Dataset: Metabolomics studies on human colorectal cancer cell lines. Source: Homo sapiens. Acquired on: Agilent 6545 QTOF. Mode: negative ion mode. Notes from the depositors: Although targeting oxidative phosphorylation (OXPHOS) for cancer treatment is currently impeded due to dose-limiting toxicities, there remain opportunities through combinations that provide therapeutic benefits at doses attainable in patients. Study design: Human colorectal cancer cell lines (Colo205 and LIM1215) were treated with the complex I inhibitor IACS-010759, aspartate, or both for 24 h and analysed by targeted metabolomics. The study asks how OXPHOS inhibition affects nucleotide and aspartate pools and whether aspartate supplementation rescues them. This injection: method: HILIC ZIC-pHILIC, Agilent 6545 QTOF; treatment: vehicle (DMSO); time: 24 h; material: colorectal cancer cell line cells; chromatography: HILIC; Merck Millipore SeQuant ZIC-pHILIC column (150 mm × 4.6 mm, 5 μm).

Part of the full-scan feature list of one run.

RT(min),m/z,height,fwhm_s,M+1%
10.81,418.098,5.4e3,5,-
10.81,235.010,3.5e3,6,-
10.81,326.051,3.4e3,30,-
10.81,344.061,2.1e3,12,-
10.82,494.992,3.8e3,13,-
10.82,74.025,3.4e3,21,-
10.82,116.048,2.7e3,28,-
10.82,147.028,2.2e3,75,-
10.83,116.035,5.1e3,21,-
10.83,98.025,2.7e3,24,-
10.83,594.989,2.3e3,14,-
10.85,344.097,2.8e3,20,-
10.86,138.000,2.6e3,22,-
10.87,238.145,2.1e3,9,-
10.88,419.079,2.4e3,41,-
10.88,250.978,2.2e3,11,-
10.88,1005.010,2.1e3,44,-
10.89,247.460,2.9e3,3,-
10.89,203.104,2.5e3,32,-
10.92,84.009,2.1e3,56,-
10.94,295.001,2.7e3,11,-
10.95,270.977,4.3e3,4,-
10.98,416.111,5.0e3,11,-
10.98,351.154,4.8e3,8,-
10.98,247.452,3.0e3,10,-
10.99,231.004,5.6e3,123,-
10.99,270.995,3.0e3,26,-
10.99,195.006,2.1e3,65,-
11.00,165.090,6.3e3,24,-
11.00,169.098,2.9e3,97,-
11.01,135.031,5.7e3,16,-
11.01,261.100,2.8e3,7,-
11.01,603.987,2.8e3,3,-
11.01,135.045,2.7e3,20,-
11.01,235.025,2.2e3,20,-
11.03,270.975,5.5e3,22,-
11.03,233.039,3.0e3,45,-
11.04,435.104,8.9e3,10,-
11.04,338.057,4.3e3,22,-
11.04,115.020,4.0e3,19,-
11.04,156.990,2.5e3,22,-
11.04,115.035,2.4e3,20,-
11.05,351.132,9.8e3,18,30
11.05,147.045,5.8e3,24,-
11.05,281.002,4.8e3,53,-
11.05,204.064,4.1e3,22,-
11.05,288.986,3.7e3,28,-
11.05,147.060,3.1e3,24,-
11.05,191.017,3.0e3,141,-
11.05,192.998,2.9e3,22,-
11.05,204.081,2.2e3,18,-
11.05,433.067,2.1e3,32,-
11.06,338.036,7.8e3,24,-
11.06,352.098,7.6e3,37,-
11.06,599.155,2.5e3,29,-
11.07,188.040,5.7e3,7,-
11.09,295.002,3.3e3,69,-
11.09,261.097,2.5e3,24,-
11.09,248.055,2.3e3,3,-
11.10,186.045,5.6e3,16,-
11.10,223.039,2.5e3,16,-
11.10,250.975,2.2e3,41,-
11.10,616.064,2.1e3,100,-
11.12,444.996,4.0e3,14,-
11.12,186.061,2.7e3,21,-
11.14,394.998,5.1e3,84,-
11.18,189.076,3.9e3,22,-
11.19,373.083,3.9e3,126,-
11.21,416.112,4.8e3,57,-
11.22,189.093,2.1e3,22,-
11.23,494.993,4.1e3,7,-
11.23,373.104,2.4e3,16,-
11.23,138.001,2.4e3,18,-
11.26,373.083,3.5e3,85,-
11.28,247.461,3.0e3,6,-
11.31,444.996,3.9e3,34,-
11.34,272.979,2.5e3,72,-
11.37,603.989,2.5e3,5,-
11.39,96.978,3.3e3,31,-
11.39,139.014,2.4e3,39,-
11.39,188.955,2.2e3,11,-
11.41,96.979,3.1e3,23,-
11.41,313.951,2.2e3,12,-
11.49,120.053,5.4e3,7,-
11.49,313.930,4.5e3,26,-
11.50,187.042,5.2e3,3,-
11.50,146.980,4.8e3,28,-
11.50,187.060,3.1e3,6,-
11.51,166.070,2.6e3,3,-
11.51,436.110,2.3e3,14,-
11.52,146.966,9.7e3,27,-
11.52,560.900,7.5e3,10,-
11.52,288.975,2.1e3,20,-
11.54,235.035,2.8e3,19,-
11.57,152.002,5.3e3,22,-
11.57,152.017,3.0e3,20,-
11.58,985.000,5.8e3,590,-
11.58,235.971,2.8e3,22,-
11.58,133.991,2.2e3,20,-
11.59,603.987,2.7e3,9,-
